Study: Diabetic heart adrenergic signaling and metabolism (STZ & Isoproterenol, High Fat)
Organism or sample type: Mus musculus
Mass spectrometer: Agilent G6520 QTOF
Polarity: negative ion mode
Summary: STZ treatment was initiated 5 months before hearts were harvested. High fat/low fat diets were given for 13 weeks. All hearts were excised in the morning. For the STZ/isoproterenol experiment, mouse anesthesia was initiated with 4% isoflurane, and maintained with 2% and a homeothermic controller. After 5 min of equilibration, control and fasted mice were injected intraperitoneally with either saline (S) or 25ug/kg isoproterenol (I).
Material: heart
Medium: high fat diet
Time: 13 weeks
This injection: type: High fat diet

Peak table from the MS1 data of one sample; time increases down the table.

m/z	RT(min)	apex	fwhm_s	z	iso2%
196.971	22.94	1.0e3	9	-	-
116.955	22.96	1.3e3	8	-	-
332.855	22.96	9.3e2	22	-	-
268.895	22.96	8.1e2	21	-	-
176.042	22.99	8.2e2	42	-	-
168.987	23.01	1.5e3	8	-	-
314.899	23.01	9.8e2	13	-	-
194.909	23.03	2.6e3	41	-	-
366.886	23.04	1.1e3	7	-	-
174.951	23.06	2.2e3	271	-	-
366.882	23.08	1.3e3	58	-	-
138.937	23.09	1.2e3	151	-	-
294.884	23.11	1.1e3	28	-	-
338.890	23.13	1.3e3	32	-	-
230.911	23.13	8.3e2	73	-	-
174.056	23.16	8.2e2	6	-	-
280.229	23.19	8.5e2	8	-	-
276.926	23.19	8.2e2	43	-	-
337.892	23.21	1.5e3	62	-	-
311.901	23.24	9.9e2	40	-	-
207.065	23.26	1.8e3	140	-	-
260.916	23.26	9.8e2	12	-	-
280.231	23.27	1.0e3	84	-	-
287.907	23.31	1.4e3	78	-	-
246.953	23.41	8.1e2	11	-	-
324.930	23.42	2.4e3	8	-	-
78.958	23.42	1.4e3	10	-	-
402.907	23.42	1.3e3	12	-	-
234.918	23.44	3.8e3	269	-	-
168.978	23.44	3.1e3	9	-	-
150.967	23.44	9.5e2	10	-	-
156.942	23.46	1.7e3	203	-	-
282.247	23.46	9.0e2	54	-	-
294.885	23.56	1.1e3	41	-	-
395.862	23.56	1.1e3	61	-	-
713.157	23.59	1.5e3	9	-	-
290.902	23.61	8.2e2	12	-	-
938.982	23.62	1.1e3	88	-	-
364.883	23.64	2.0e3	97	-	-
311.901	23.64	1.0e3	53	-	-
259.916	23.67	1.6e3	66	-	-
337.893	23.69	1.4e3	30	-	-
214.910	23.71	2.3e3	94	-	-
312.901	23.71	2.2e3	102	-	-
116.957	23.71	1.7e3	44	-	-
293.886	23.74	1.1e3	107	-	-
330.906	23.74	9.8e2	9	-	-
318.880	23.79	8.3e2	10	-	-
418.102	23.82	2.5e3	11	1	-
474.834	23.82	1.2e3	78	-	-
176.041	23.84	8.3e2	43	-	-
282.249	23.91	8.3e2	15	-	-
116.958	23.92	1.6e3	14	-	-
173.954	23.94	2.1e3	293	-	-
230.911	23.94	8.9e2	84	-	-
318.878	24.02	8.7e2	21	-	-
280.232	24.04	9.0e2	26	-	-
122.966	24.09	1.9e3	265	-	-
330.907	24.17	1.0e3	17	-	-
399.001	24.20	1.2e3	10	-	-
474.835	24.29	1.9e3	30	-	-
116.956	24.29	1.6e3	71	-	-
396.857	24.30	3.6e3	210	-	-
463.968	24.30	2.5e3	12	1	-
503.987	24.30	2.5e3	11	-	-
469.973	24.30	1.1e3	10	-	-
318.878	24.30	9.1e2	11	-	-
194.907	24.32	2.6e3	17	-	-
534.799	24.32	1.3e3	32	-	-
581.961	24.32	9.7e2	9	-	-
280.230	24.32	9.2e2	21	-	-
263.000	24.34	4.4e3	21	-	-
503.990	24.34	2.7e3	13	-	-
346.049	24.34	1.7e3	13	-	-
357.083	24.34	1.4e3	23	-	-
485.969	24.34	1.2e3	11	-	-
483.970	24.34	1.1e3	11	-	-
368.996	24.34	1.1e3	10	-	-
398.855	24.34	1.1e3	89	-	-
158.922	24.34	1.1e3	13	-	-
314.900	24.34	1.0e3	91	-	-
514.938	24.34	9.1e2	17	-	-
191.015	24.35	1.8e3	22	-	-
350.853	24.35	1.1e3	46	-	-
456.823	24.37	1.1e3	38	-	-
330.902	24.37	9.4e2	12	-	-
408.002	24.37	8.7e2	13	-	-
505.969	24.37	8.4e2	7	-	-
112.049	24.40	8.3e2	92	-	-
345.003	24.49	2.5e3	12	-	-
318.881	24.49	9.4e2	5	-	-
360.964	24.50	2.8e3	10	-	-
395.860	24.54	1.0e3	71	-	-
376.936	24.54	9.1e2	11	-	-
282.246	24.55	1.1e3	38	-	-
311.898	24.57	1.0e3	16	-	-
318.878	24.65	1.0e3	57	-	-
233.037	24.65	8.6e2	5	-	-
314.899	24.73	1.2e3	22	-	-
366.883	24.75	9.2e2	12	-	-
